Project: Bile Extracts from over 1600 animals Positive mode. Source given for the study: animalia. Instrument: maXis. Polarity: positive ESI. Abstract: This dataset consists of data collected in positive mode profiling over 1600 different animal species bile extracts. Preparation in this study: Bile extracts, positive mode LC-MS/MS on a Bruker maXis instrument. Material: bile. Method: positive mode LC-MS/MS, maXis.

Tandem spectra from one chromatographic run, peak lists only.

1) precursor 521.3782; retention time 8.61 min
| m/z | rel. int. |
|---|---|
| 125.1406 | 4 |
| 175.1591 | 4 |
| 184.0674 | 4 |
| 195.0952 | 7 |
| 209.1204 | 5 |
| 211.0984 | 10 |
| 225.1093 | 79 |
| 264.1209 | 4 |
| 408.2401 | 6 |
| 489.3455 | 7 |
| 518.3535 | 7 |
| 519.2574 | 4 |
| 519.3294 | 8 |
| 519.3774 | 25 |
| 521.3808 | 100 |

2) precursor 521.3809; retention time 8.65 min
| m/z | rel. int. |
|---|---|
| 225.1153 | 20 |
| 295.1065 | 8 |
| 407.2387 | 39 |
| 408.2299 | 8 |
| 519.2775 | 9 |
| 519.3660 | 100 |
| 521.3834 | 40 |

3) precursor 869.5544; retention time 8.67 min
| m/z | rel. int. |
|---|---|
| 357.2664 | 4 |
| 371.2890 | 5 |
| 390.1903 | 4 |
| 799.5427 | 6 |
| 800.5753 | 5 |
| 801.3953 | 5 |
| 801.5623 | 100 |
| 802.4829 | 8 |
| 802.5702 | 51 |
| 803.4861 | 9 |
| 803.5701 | 34 |
| 804.5565 | 11 |
| 804.5958 | 10 |
| 805.5847 | 5 |
| 866.5656 | 8 |
| 867.5645 | 14 |
| 869.5574 | 23 |

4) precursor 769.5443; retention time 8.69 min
| m/z | rel. int. |
|---|---|
| 184.0770 | 16 |
| 331.2314 | 4 |
| 357.2814 | 7 |
| 365.2234 | 5 |
| 371.2975 | 4 |
| 379.2055 | 7 |
| 379.2522 | 7 |
| 381.2199 | 8 |
| 381.2567 | 7 |
| 382.2220 | 5 |
| 385.2566 | 4 |
| 708.4990 | 5 |
| 765.5258 | 8 |
| 766.4635 | 6 |
| 766.5341 | 12 |
| 767.3506 | 8 |
| 767.5338 | 68 |
| 769.5542 | 100 |

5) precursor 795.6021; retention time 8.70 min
| m/z | rel. int. |
|---|---|
| 161.1384 | 17 |
| 175.1544 | 17 |
| 184.0739 | 28 |
| 189.1666 | 13 |
| 201.1624 | 15 |
| 209.1542 | 12 |
| 215.1777 | 18 |
| 321.2554 | 22 |
| 339.2576 | 24 |
| 355.2618 | 34 |
| 357.2746 | 86 |
| 358.2791 | 24 |
| 369.2674 | 13 |
| 373.2666 | 23 |
| 385.3072 | 100 |
| 386.3094 | 21 |
| 387.2848 | 17 |
| 793.5256 | 19 |

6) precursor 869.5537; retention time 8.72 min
| m/z | rel. int. |
|---|---|
| 369.2730 | 6 |
| 371.2846 | 7 |
| 477.3016 | 4 |
| 799.5143 | 7 |
| 799.5498 | 9 |
| 801.4169 | 6 |
| 801.5607 | 100 |
| 802.5672 | 54 |
| 803.4878 | 5 |
| 803.5718 | 26 |
| 804.5304 | 5 |
| 804.5857 | 8 |
| 865.4927 | 5 |
| 865.5945 | 7 |
| 866.5267 | 6 |
| 866.5875 | 7 |
| 867.5762 | 19 |
| 869.5502 | 26 |

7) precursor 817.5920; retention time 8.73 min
| m/z | rel. int. |
|---|---|
| 184.0226 | 3 |
| 184.0751 | 27 |
| 371.2365 | 3 |
| 371.2804 | 3 |
| 415.2420 | 3 |
| 415.2832 | 11 |
| 416.2841 | 5 |
| 425.2982 | 8 |
| 427.2634 | 4 |
| 433.2423 | 3 |
| 433.2826 | 3 |
| 683.5160 | 8 |
| 813.5567 | 9 |
| 813.5851 | 8 |
| 814.5641 | 11 |
| 815.4393 | 5 |
| 815.5687 | 29 |
| 817.5944 | 100 |

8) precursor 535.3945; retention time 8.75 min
| m/z | rel. int. |
|---|---|
| 115.0505 | 4 |
| 191.1561 | 4 |
| 202.1558 | 4 |
| 225.0795 | 7 |
| 225.1096 | 29 |
| 226.1009 | 4 |
| 226.1210 | 5 |
| 239.1291 | 51 |
| 240.0493 | 4 |
| 241.1407 | 5 |
| 277.1377 | 5 |
| 279.1501 | 4 |
| 311.2502 | 4 |
| 405.3187 | 4 |
| 473.3981 | 4 |
| 500.3423 | 4 |
| 533.3749 | 26 |
| 535.3987 | 100 |

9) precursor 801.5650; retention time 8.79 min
| m/z | rel. int. |
|---|---|
| 184.0754 | 14 |
| 185.0787 | 2 |
| 371.2880 | 1 |
| 386.3080 | 2 |
| 387.3124 | 2 |
| 411.2361 | 3 |
| 411.2856 | 6 |
| 412.2905 | 3 |
| 413.2600 | 2 |
| 415.2539 | 1 |
| 431.2630 | 1 |
| 740.5399 | 1 |
| 767.5380 | 1 |
| 797.5584 | 2 |
| 798.5716 | 2 |
| 799.4512 | 3 |
| 799.5491 | 10 |
| 801.5616 | 100 |

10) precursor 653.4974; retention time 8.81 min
| m/z | rel. int. |
|---|---|
| 109.1072 | 3 |
| 115.0774 | 2 |
| 165.1021 | 3 |
| 177.1576 | 4 |
| 195.1386 | 3 |
| 209.1139 | 4 |
| 225.1116 | 5 |
| 369.2684 | 3 |
| 371.2263 | 4 |
| 385.2308 | 3 |
| 391.1795 | 3 |
| 617.4761 | 3 |
| 619.4045 | 4 |
| 650.4300 | 3 |
| 650.4906 | 4 |
| 651.4331 | 9 |
| 651.4773 | 7 |
| 653.4953 | 100 |

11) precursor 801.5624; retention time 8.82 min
| m/z | rel. int. |
|---|---|
| 184.0745 | 8 |
| 185.0771 | 1 |
| 371.2928 | 1 |
| 411.1910 | 1 |
| 411.2873 | 8 |
| 412.2936 | 2 |
| 413.2658 | 1 |
| 431.2720 | 1 |
| 740.5114 | 1 |
| 767.5681 | 1 |
| 797.5205 | 1 |
| 797.5717 | 2 |
| 798.5346 | 1 |
| 798.6265 | 1 |
| 799.4086 | 1 |
| 799.5507 | 7 |
| 801.5632 | 100 |

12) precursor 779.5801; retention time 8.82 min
| m/z | rel. int. |
|---|---|
| 161.1381 | 9 |
| 175.1498 | 14 |
| 189.1656 | 8 |
| 201.1631 | 16 |
| 209.1586 | 10 |
| 215.1807 | 9 |
| 221.1541 | 8 |
| 289.2160 | 10 |
| 321.2539 | 23 |
| 339.2671 | 29 |
| 340.2706 | 11 |
| 355.2624 | 29 |
| 357.2743 | 38 |
| 358.2776 | 11 |
| 371.2920 | 100 |
| 372.2966 | 21 |
| 373.2749 | 42 |
| 374.2735 | 13 |

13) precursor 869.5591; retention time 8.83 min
| m/z | rel. int. |
|---|---|
| 95.0948 | 5 |
| 203.1320 | 5 |
| 226.9550 | 5 |
| 523.3634 | 5 |
| 799.3100 | 5 |
| 800.5479 | 5 |
| 801.3044 | 5 |
| 801.5723 | 100 |
| 802.5717 | 63 |
| 803.5671 | 17 |
| 804.5596 | 12 |
| 815.5335 | 5 |
| 865.5917 | 5 |
| 866.5855 | 10 |
| 866.6409 | 5 |
| 867.4728 | 8 |
| 867.5332 | 14 |
| 869.5583 | 20 |

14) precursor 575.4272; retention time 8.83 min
| m/z | rel. int. |
|---|---|
| 173.0214 | 2 |
| 200.9389 | 3 |
| 209.0853 | 4 |
| 237.1472 | 4 |
| 253.1432 | 5 |
| 267.0871 | 3 |
| 281.1713 | 3 |
| 295.1832 | 17 |
| 296.2040 | 4 |
| 307.0826 | 3 |
| 317.1718 | 4 |
| 377.2725 | 4 |
| 507.3700 | 3 |
| 533.3763 | 3 |
| 572.3801 | 2 |
| 573.3345 | 3 |
| 573.3898 | 10 |
| 575.4254 | 100 |

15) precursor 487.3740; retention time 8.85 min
| m/z | rel. int. |
|---|---|
| 455.3465 | 86 |
| 456.3496 | 26 |
| 457.3525 | 4 |
| 487.3720 | 100 |

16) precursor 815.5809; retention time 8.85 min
| m/z | rel. int. |
|---|---|
| 184.0756 | 14 |
| 321.2307 | 1 |
| 372.2392 | 1 |
| 413.2579 | 2 |
| 415.2812 | 3 |
| 425.2452 | 1 |
| 425.2903 | 1 |
| 487.3739 | 1 |
| 709.5317 | 1 |
| 739.5764 | 1 |
| 780.5075 | 1 |
| 783.5483 | 1 |
| 811.5764 | 2 |
| 812.5047 | 2 |
| 812.5495 | 2 |
| 813.3995 | 1 |
| 813.5573 | 8 |
| 815.5789 | 100 |

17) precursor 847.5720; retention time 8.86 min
| m/z | rel. int. |
|---|---|
| 145.1088 | 3 |
| 184.0729 | 5 |
| 317.2413 | 4 |
| 371.2855 | 3 |
| 443.2246 | 4 |
| 457.2422 | 2 |
| 459.2772 | 2 |
| 709.4861 | 2 |
| 709.5331 | 5 |
| 710.5536 | 4 |
| 711.5418 | 3 |
| 783.5776 | 3 |
| 843.5960 | 6 |
| 844.5604 | 7 |
| 844.6123 | 3 |
| 845.5366 | 12 |
| 845.5842 | 13 |
| 847.5683 | 100 |

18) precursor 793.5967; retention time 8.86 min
| m/z | rel. int. |
|---|---|
| 159.1202 | 16 |
| 161.1314 | 17 |
| 207.1382 | 15 |
| 221.1549 | 19 |
| 275.2027 | 17 |
| 321.2501 | 22 |
| 337.2491 | 30 |
| 339.2712 | 26 |
| 355.2645 | 23 |
| 357.2784 | 100 |
| 358.2703 | 29 |
| 383.2911 | 82 |
| 384.3000 | 19 |
| 385.3075 | 93 |
| 386.3112 | 25 |
| 401.3022 | 73 |
| 402.3019 | 21 |
| 791.5464 | 22 |

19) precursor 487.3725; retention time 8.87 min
| m/z | rel. int. |
|---|---|
| 455.3471 | 92 |
| 456.3490 | 27 |
| 457.3531 | 4 |
| 487.3723 | 100 |

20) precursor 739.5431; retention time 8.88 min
| m/z | rel. int. |
|---|---|
| 333.2382 | 3 |
| 351.2481 | 33 |
| 352.2555 | 6 |
| 736.5255 | 5 |
| 737.5319 | 81 |
| 739.5427 | 100 |

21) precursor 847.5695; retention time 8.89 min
| m/z | rel. int. |
|---|---|
| 184.0706 | 38 |
| 317.2487 | 68 |
| 369.2792 | 19 |
| 371.2995 | 34 |
| 455.2770 | 22 |
| 457.2645 | 21 |
| 459.2639 | 24 |
| 709.5188 | 64 |
| 711.5270 | 43 |
| 803.5058 | 21 |
| 816.6100 | 19 |
| 843.5049 | 24 |
| 843.5446 | 33 |
| 843.5899 | 38 |
| 844.5936 | 30 |
| 845.4409 | 39 |
| 845.4930 | 45 |
| 845.5671 | 100 |

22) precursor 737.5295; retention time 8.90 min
| m/z | rel. int. |
|---|---|
| 319.2495 | 3 |
| 333.2381 | 3 |
| 351.2485 | 37 |
| 352.2527 | 9 |
| 353.2612 | 4 |
| 369.2620 | 2 |
| 377.2755 | 2 |
| 435.2420 | 2 |
| 453.2535 | 2 |
| 734.4961 | 3 |
| 735.5151 | 8 |
| 737.5297 | 100 |

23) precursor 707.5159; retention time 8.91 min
| m/z | rel. int. |
|---|---|
| 303.2369 | 8 |
| 317.2412 | 43 |
| 318.2464 | 9 |
| 319.2234 | 78 |
| 320.2267 | 19 |
| 321.1686 | 9 |
| 321.2056 | 11 |
| 321.2384 | 38 |
| 355.2611 | 9 |
| 373.2706 | 7 |
| 385.2387 | 5 |
| 413.2562 | 10 |
| 415.2641 | 6 |
| 449.2567 | 5 |
| 673.5000 | 10 |
| 704.4927 | 11 |
| 705.5087 | 26 |
| 707.5195 | 100 |

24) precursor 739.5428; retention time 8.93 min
| m/z | rel. int. |
|---|---|
| 333.2365 | 5 |
| 351.2469 | 21 |
| 352.2520 | 4 |
| 736.4887 | 3 |
| 737.5286 | 57 |
| 739.5443 | 100 |

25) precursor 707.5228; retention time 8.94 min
| m/z | rel. int. |
|---|---|
| 200.9527 | 5 |
| 317.2435 | 41 |
| 318.2438 | 9 |
| 319.1551 | 9 |
| 319.2229 | 100 |
| 320.2227 | 21 |
| 321.2016 | 5 |
| 321.2367 | 33 |
| 333.2363 | 7 |
| 355.2619 | 6 |
| 413.2068 | 6 |
| 413.2570 | 19 |
| 414.2790 | 7 |
| 641.4713 | 5 |
| 674.4299 | 5 |
| 704.5043 | 7 |
| 705.4988 | 31 |
| 707.5202 | 98 |

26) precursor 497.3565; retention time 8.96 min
| m/z | rel. int. |
|---|---|
| 147.0553 | 1 |
| 158.9263 | 2 |
| 158.9671 | 4 |
| 211.0590 | 1 |
| 226.9484 | 2 |
| 323.2605 | 2 |
| 423.3262 | 3 |
| 453.3395 | 2 |
| 464.4162 | 1 |
| 494.2634 | 2 |
| 494.3231 | 2 |
| 495.3441 | 2 |
| 497.3588 | 100 |

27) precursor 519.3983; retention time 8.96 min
| m/z | rel. int. |
|---|---|
| 179.1054 | 2 |
| 235.1346 | 1 |
| 237.1097 | 2 |
| 237.1457 | 17 |
| 238.1352 | 1 |
| 238.1557 | 2 |
| 321.1519 | 1 |
| 477.3252 | 2 |
| 477.3611 | 2 |
| 478.3122 | 1 |
| 479.3421 | 1 |
| 480.3454 | 1 |
| 485.3599 | 1 |
| 516.3333 | 1 |
| 517.2977 | 1 |
| 517.3676 | 2 |
| 517.4164 | 1 |
| 519.4003 | 100 |

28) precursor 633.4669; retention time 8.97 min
| m/z | rel. int. |
|---|---|
| 209.1185 | 15 |
| 249.1449 | 6 |
| 295.1896 | 7 |
| 321.2369 | 16 |
| 333.2256 | 20 |
| 337.2081 | 11 |
| 337.2386 | 15 |
| 339.1833 | 6 |
| 339.2419 | 5 |
| 349.2377 | 31 |
| 350.2299 | 5 |
| 353.1941 | 5 |
| 353.2376 | 12 |
| 375.2201 | 6 |
| 630.4808 | 10 |
| 631.3140 | 7 |
| 631.4858 | 74 |
| 633.4669 | 100 |

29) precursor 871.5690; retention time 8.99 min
| m/z | rel. int. |
|---|---|
| 803.5795 | 100 |
| 804.5812 | 56 |
| 805.5853 | 14 |
| 806.5924 | 5 |
| 869.6052 | 5 |
| 871.5707 | 31 |

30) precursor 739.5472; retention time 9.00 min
| m/z | rel. int. |
|---|---|
| 333.2353 | 3 |
| 351.2516 | 8 |
| 737.3494 | 4 |
| 737.5287 | 80 |
| 739.5431 | 100 |

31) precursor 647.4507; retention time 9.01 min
| m/z | rel. int. |
|---|---|
| 213.0764 | 7 |
| 229.0660 | 2 |
| 333.2495 | 3 |
| 351.1973 | 3 |
| 363.2133 | 2 |
| 393.2244 | 4 |
| 423.1968 | 6 |
| 479.2552 | 3 |
| 535.2418 | 3 |
| 535.3234 | 24 |
| 536.3316 | 8 |
| 537.3379 | 5 |
| 538.3489 | 4 |
| 591.3854 | 2 |
| 644.4717 | 5 |
| 645.3724 | 3 |
| 645.4940 | 16 |
| 647.4509 | 100 |

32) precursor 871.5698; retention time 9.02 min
| m/z | rel. int. |
|---|---|
| 739.5578 | 6 |
| 801.4980 | 8 |
| 801.5744 | 22 |
| 802.5347 | 7 |
| 802.5855 | 14 |
| 803.4067 | 7 |
| 803.5818 | 100 |
| 804.3499 | 4 |
| 804.4594 | 5 |
| 804.5891 | 59 |
| 805.5762 | 13 |
| 867.5608 | 5 |
| 868.5446 | 4 |
| 869.5498 | 11 |
| 869.6091 | 12 |
| 871.5714 | 42 |

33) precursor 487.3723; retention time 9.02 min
| m/z | rel. int. |
|---|---|
| 158.9692 | 4 |
| 455.2482 | 5 |
| 455.2844 | 4 |
| 455.3532 | 18 |
| 456.3490 | 6 |
| 485.3602 | 100 |
| 487.3705 | 43 |

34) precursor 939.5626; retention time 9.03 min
| m/z | rel. int. |
|---|---|
| 158.9665 | 8 |
| 226.9539 | 8 |
| 737.5289 | 8 |
| 801.5351 | 23 |
| 801.5806 | 16 |
| 802.5710 | 15 |
| 803.5854 | 100 |
| 804.4865 | 13 |
| 804.5828 | 58 |
| 805.5934 | 19 |
| 871.4557 | 8 |
| 871.5782 | 23 |
| 872.5995 | 14 |
| 873.5726 | 8 |
| 936.6376 | 8 |
| 937.5749 | 10 |
| 937.6302 | 29 |
| 939.5559 | 23 |

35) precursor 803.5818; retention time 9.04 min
| m/z | rel. int. |
|---|---|
| 184.0757 | 7 |
| 411.2878 | 9 |
| 412.2915 | 2 |
| 413.2674 | 4 |
| 415.2790 | 5 |
| 433.2831 | 2 |
| 737.5341 | 3 |
| 739.5471 | 2 |
| 799.5615 | 3 |
| 800.5244 | 2 |
| 801.4434 | 2 |
| 801.5674 | 36 |
| 803.5829 | 100 |

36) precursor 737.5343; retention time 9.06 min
| m/z | rel. int. |
|---|---|
| 184.0811 | 2 |
| 239.0858 | 3 |
| 261.0731 | 2 |
| 333.2369 | 2 |
| 335.2491 | 2 |
| 351.2092 | 4 |
| 351.2484 | 6 |
| 352.2562 | 3 |
| 411.1922 | 3 |
| 443.2550 | 2 |
| 733.4793 | 2 |
| 734.4163 | 2 |
| 734.4960 | 4 |
| 734.5442 | 2 |
| 735.3581 | 3 |
| 735.3920 | 3 |
| 735.5044 | 16 |
| 737.5370 | 100 |

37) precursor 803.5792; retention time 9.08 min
| m/z | rel. int. |
|---|---|
| 184.0718 | 10 |
| 369.2828 | 3 |
| 387.2896 | 3 |
| 405.3056 | 4 |
| 406.3083 | 3 |
| 411.2815 | 6 |
| 412.2860 | 3 |
| 415.2730 | 6 |
| 417.3123 | 4 |
| 419.3470 | 3 |
| 737.5308 | 11 |
| 739.5541 | 6 |
| 799.5711 | 6 |
| 800.5794 | 7 |
| 801.4159 | 3 |
| 801.4913 | 9 |
| 801.5629 | 29 |
| 803.5784 | 100 |

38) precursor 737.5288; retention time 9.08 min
| m/z | rel. int. |
|---|---|
| 184.0770 | 2 |
| 208.1189 | 1 |
| 226.9501 | 2 |
| 257.1131 | 1 |
| 333.2415 | 1 |
| 349.2318 | 3 |
| 349.2698 | 1 |
| 351.2447 | 27 |
| 352.2553 | 5 |
| 358.2925 | 1 |
| 371.2892 | 1 |
| 372.3037 | 1 |
| 692.5293 | 1 |
| 734.3813 | 1 |
| 734.5009 | 3 |
| 734.5438 | 3 |
| 735.4929 | 11 |
| 737.5292 | 100 |

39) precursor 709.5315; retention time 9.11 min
| m/z | rel. int. |
|---|---|
| 200.9487 | 5 |
| 317.2438 | 14 |
| 319.2337 | 9 |
| 320.2265 | 5 |
| 321.1516 | 5 |
| 321.2381 | 94 |
| 322.2434 | 14 |
| 323.2137 | 6 |
| 323.2571 | 13 |
| 324.2668 | 4 |
| 333.2395 | 4 |
| 427.2499 | 4 |
| 671.4971 | 4 |
| 706.5125 | 5 |
| 707.5219 | 43 |
| 709.5319 | 100 |

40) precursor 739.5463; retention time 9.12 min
| m/z | rel. int. |
|---|---|
| 351.2478 | 46 |
| 352.2490 | 10 |
| 737.3798 | 2 |
| 737.5305 | 26 |
| 739.5482 | 100 |

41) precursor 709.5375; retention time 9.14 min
| m/z | rel. int. |
|---|---|
| 317.2449 | 16 |
| 319.2269 | 15 |
| 321.2368 | 89 |
| 322.2411 | 22 |
| 323.2458 | 11 |
| 399.2555 | 4 |
| 413.2694 | 5 |
| 425.2535 | 5 |
| 427.2761 | 7 |
| 669.4094 | 4 |
| 706.4783 | 6 |
| 706.5276 | 8 |
| 707.3852 | 6 |
| 707.5123 | 65 |
| 709.5396 | 100 |

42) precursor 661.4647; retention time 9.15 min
| m/z | rel. int. |
|---|---|
| 161.0623 | 5 |
| 179.0742 | 6 |
| 197.0824 | 4 |
| 207.0662 | 10 |
| 225.0771 | 56 |
| 226.0791 | 6 |
| 243.0901 | 4 |
| 377.1921 | 7 |
| 437.2097 | 4 |
| 489.3168 | 15 |
| 490.3092 | 5 |
| 549.3362 | 19 |
| 550.3352 | 6 |
| 601.4421 | 20 |
| 602.4461 | 7 |
| 658.4969 | 7 |
| 659.5000 | 8 |
| 661.4639 | 100 |

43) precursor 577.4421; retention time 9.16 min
| m/z | rel. int. |
|---|---|
| 98.1141 | 3 |
| 149.1403 | 2 |
| 237.1464 | 6 |
| 295.1888 | 14 |
| 296.1866 | 5 |
| 309.2018 | 3 |
| 319.2292 | 3 |
| 333.2406 | 3 |
| 519.4001 | 2 |
| 575.3446 | 4 |
| 575.4165 | 14 |
| 577.4352 | 100 |

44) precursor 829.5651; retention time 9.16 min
| m/z | rel. int. |
|---|---|
| 184.0762 | 29 |
| 226.9531 | 11 |
| 295.1154 | 9 |
| 331.1434 | 5 |
| 334.1634 | 6 |
| 351.2374 | 7 |
| 415.2890 | 5 |
| 420.2286 | 6 |
| 449.3622 | 5 |
| 650.5826 | 7 |
| 695.5035 | 7 |
| 770.4676 | 6 |
| 771.5544 | 5 |
| 825.5380 | 16 |
| 826.5740 | 11 |
| 826.6487 | 5 |
| 827.5897 | 34 |
| 829.5532 | 100 |

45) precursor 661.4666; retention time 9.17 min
| m/z | rel. int. |
|---|---|
| 161.0639 | 7 |
| 179.0730 | 6 |
| 197.0827 | 5 |
| 207.0676 | 11 |
| 225.0774 | 71 |
| 226.0810 | 10 |
| 377.1913 | 10 |
| 437.2150 | 6 |
| 489.3198 | 18 |
| 490.3181 | 6 |
| 546.3738 | 5 |
| 549.3367 | 19 |
| 550.3437 | 6 |
| 601.4467 | 23 |
| 602.4510 | 8 |
| 658.4995 | 19 |
| 659.4971 | 16 |
| 661.4660 | 100 |

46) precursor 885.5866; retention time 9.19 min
| m/z | rel. int. |
|---|---|
| 226.9350 | 5 |
| 709.5467 | 5 |
| 751.5475 | 6 |
| 815.5916 | 12 |
| 817.4901 | 12 |
| 817.5984 | 100 |
| 818.4891 | 6 |
| 818.6033 | 39 |
| 819.5474 | 8 |
| 819.6083 | 16 |
| 881.6339 | 5 |
| 882.6011 | 7 |
| 882.6406 | 7 |
| 883.4882 | 7 |
| 883.5503 | 9 |
| 883.6068 | 14 |
| 883.6398 | 12 |
| 885.5964 | 41 |

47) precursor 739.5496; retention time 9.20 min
| m/z | rel. int. |
|---|---|
| 333.2406 | 1 |
| 351.2503 | 5 |
| 352.2558 | 1 |
| 575.4340 | 1 |
| 736.4834 | 1 |
| 737.5297 | 13 |
| 739.5489 | 100 |

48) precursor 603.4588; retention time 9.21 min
| m/z | rel. int. |
|---|---|
| 200.9553 | 5 |
| 209.1208 | 8 |
| 223.1007 | 5 |
| 277.1800 | 5 |
| 319.1964 | 5 |
| 345.1615 | 5 |
| 345.1999 | 7 |
| 347.1767 | 7 |
| 347.2187 | 28 |
| 348.2271 | 5 |
| 349.2325 | 18 |
| 350.2378 | 9 |
| 351.2448 | 5 |
| 377.2648 | 6 |
| 600.3675 | 4 |
| 600.4429 | 5 |
| 601.4549 | 20 |
| 603.4585 | 100 |

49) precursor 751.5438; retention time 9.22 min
| m/z | rel. int. |
|---|---|
| 234.0782 | 5 |
| 251.0971 | 8 |
| 320.1514 | 6 |
| 351.2446 | 4 |
| 469.3088 | 8 |
| 681.5202 | 4 |
| 682.5292 | 5 |
| 683.5258 | 13 |
| 684.5225 | 9 |
| 747.5067 | 4 |
| 748.5135 | 17 |
| 749.5527 | 100 |
| 751.5436 | 75 |

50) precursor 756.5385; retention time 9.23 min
| m/z | rel. int. |
|---|---|
| 256.1357 | 9 |
| 274.1479 | 6 |
| 292.1556 | 4 |
| 302.1456 | 4 |
| 317.1682 | 4 |
| 320.1506 | 31 |
| 459.2677 | 3 |
| 584.3467 | 5 |
| 584.3928 | 7 |
| 585.3878 | 4 |
| 644.4135 | 8 |
| 696.5242 | 15 |
| 697.5238 | 5 |
| 752.4693 | 3 |
| 752.5544 | 4 |
| 753.5562 | 26 |
| 754.5637 | 19 |
| 756.5424 | 100 |

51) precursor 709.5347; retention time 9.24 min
| m/z | rel. int. |
|---|---|
| 200.9549 | 6 |
| 223.1304 | 6 |
| 317.2447 | 93 |
| 318.2457 | 14 |
| 319.2234 | 86 |
| 320.2289 | 19 |
| 321.2257 | 18 |
| 321.2485 | 24 |
| 323.2535 | 6 |
| 347.1922 | 6 |
| 413.2733 | 15 |
| 415.2787 | 51 |
| 416.2826 | 22 |
| 433.2881 | 8 |
| 673.5088 | 9 |
| 706.5018 | 13 |
| 707.5256 | 100 |
| 709.5333 | 85 |

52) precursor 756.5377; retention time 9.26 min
| m/z | rel. int. |
|---|---|
| 274.1436 | 9 |
| 292.1520 | 6 |
| 317.1722 | 5 |
| 320.1458 | 20 |
| 321.1572 | 5 |
| 351.2466 | 17 |
| 365.2509 | 8 |
| 532.2903 | 5 |
| 584.3840 | 11 |
| 644.4025 | 16 |
| 645.4242 | 5 |
| 696.5129 | 14 |
| 697.4609 | 5 |
| 697.5200 | 5 |
| 752.5475 | 8 |
| 753.5594 | 60 |
| 754.5660 | 40 |
| 756.5350 | 100 |

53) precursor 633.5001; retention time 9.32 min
| m/z | rel. int. |
|---|---|
| 158.9662 | 8 |
| 209.1154 | 18 |
| 226.9488 | 8 |
| 249.1438 | 8 |
| 335.2221 | 7 |
| 337.2069 | 6 |
| 347.2190 | 7 |
| 349.2331 | 46 |
| 350.2368 | 9 |
| 351.2322 | 6 |
| 353.2104 | 11 |
| 353.2372 | 15 |
| 354.2290 | 8 |
| 377.2456 | 8 |
| 377.2898 | 7 |
| 631.3552 | 6 |
| 631.4837 | 41 |
| 633.5024 | 100 |

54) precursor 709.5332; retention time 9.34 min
| m/z | rel. int. |
|---|---|
| 317.2386 | 16 |
| 319.1750 | 6 |
| 319.2155 | 14 |
| 321.2385 | 90 |
| 322.2408 | 10 |
| 323.2521 | 36 |
| 411.2800 | 6 |
| 413.2670 | 7 |
| 415.2810 | 29 |
| 416.2735 | 6 |
| 427.2750 | 12 |
| 455.2452 | 7 |
| 455.2829 | 5 |
| 673.4921 | 5 |
| 706.4951 | 7 |
| 707.3899 | 8 |
| 707.5262 | 35 |
| 709.5308 | 100 |

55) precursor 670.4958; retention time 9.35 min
| m/z | rel. int. |
|---|---|
| 269.1172 | 6 |
| 279.1938 | 7 |
| 311.2829 | 6 |
| 333.2024 | 5 |
| 365.1995 | 5 |
| 365.2446 | 5 |
| 371.2881 | 5 |
| 417.2503 | 17 |
| 427.2836 | 10 |
| 446.2524 | 18 |
| 558.3660 | 24 |
| 559.3223 | 5 |
| 559.3854 | 10 |
| 667.3981 | 9 |
| 667.5129 | 36 |
| 668.3818 | 9 |
| 668.5066 | 27 |
| 670.5054 | 100 |

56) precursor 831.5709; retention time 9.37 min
| m/z | rel. int. |
|---|---|
| 184.0747 | 10 |
| 216.9202 | 5 |
| 243.2176 | 3 |
| 321.2279 | 5 |
| 349.1938 | 3 |
| 441.2224 | 3 |
| 575.3841 | 3 |
| 695.5098 | 7 |
| 702.4976 | 3 |
| 713.5088 | 4 |
| 765.5623 | 4 |
| 827.5551 | 6 |
| 828.5225 | 4 |
| 828.5829 | 8 |
| 829.4570 | 5 |
| 829.5468 | 13 |
| 829.6214 | 11 |
| 831.5785 | 100 |

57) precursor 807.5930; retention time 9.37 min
| m/z | rel. int. |
|---|---|
| 159.1202 | 7 |
| 319.2353 | 8 |
| 369.2448 | 7 |
| 369.2802 | 36 |
| 387.2325 | 7 |
| 387.2865 | 17 |
| 388.2863 | 9 |
| 739.5431 | 53 |
| 740.5519 | 32 |
| 741.5613 | 23 |
| 742.5021 | 9 |
| 742.5568 | 8 |
| 803.5686 | 8 |
| 804.5138 | 7 |
| 804.5818 | 11 |
| 805.5402 | 17 |
| 805.5717 | 22 |
| 807.5911 | 100 |

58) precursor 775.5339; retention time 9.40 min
| m/z | rel. int. |
|---|---|
| 200.9552 | 14 |
| 226.9517 | 6 |
| 317.2432 | 7 |
| 331.2251 | 11 |
| 333.2471 | 6 |
| 520.3079 | 7 |
| 663.4014 | 11 |
| 707.5198 | 6 |
| 709.5140 | 12 |
| 710.5393 | 8 |
| 737.4973 | 7 |
| 771.5517 | 10 |
| 772.5165 | 6 |
| 772.5585 | 13 |
| 773.4698 | 7 |
| 773.5338 | 14 |
| 773.5967 | 6 |
| 775.5310 | 100 |

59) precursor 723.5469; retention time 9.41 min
| m/z | rel. int. |
|---|---|
| 301.2036 | 7 |
| 319.2037 | 13 |
| 319.2269 | 20 |
| 321.2016 | 7 |
| 321.2361 | 16 |
| 331.2213 | 9 |
| 331.2522 | 11 |
| 332.2275 | 8 |
| 332.2596 | 8 |
| 337.2260 | 17 |
| 411.2477 | 8 |
| 413.2679 | 8 |
| 415.2763 | 12 |
| 429.2656 | 13 |
| 685.4116 | 7 |
| 720.5268 | 12 |
| 721.5302 | 37 |
| 723.5505 | 100 |

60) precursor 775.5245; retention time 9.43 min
| m/z | rel. int. |
|---|---|
| 209.1171 | 8 |
| 267.0854 | 17 |
| 321.2444 | 7 |
| 331.2184 | 7 |
| 537.3797 | 8 |
| 663.3458 | 7 |
| 663.3979 | 12 |
| 709.5379 | 20 |
| 737.5110 | 17 |
| 737.5592 | 16 |
| 738.5396 | 18 |
| 739.5413 | 7 |
| 772.5643 | 11 |
| 773.4196 | 6 |
| 773.4576 | 7 |
| 773.5233 | 14 |
| 773.5723 | 14 |
| 775.5247 | 100 |
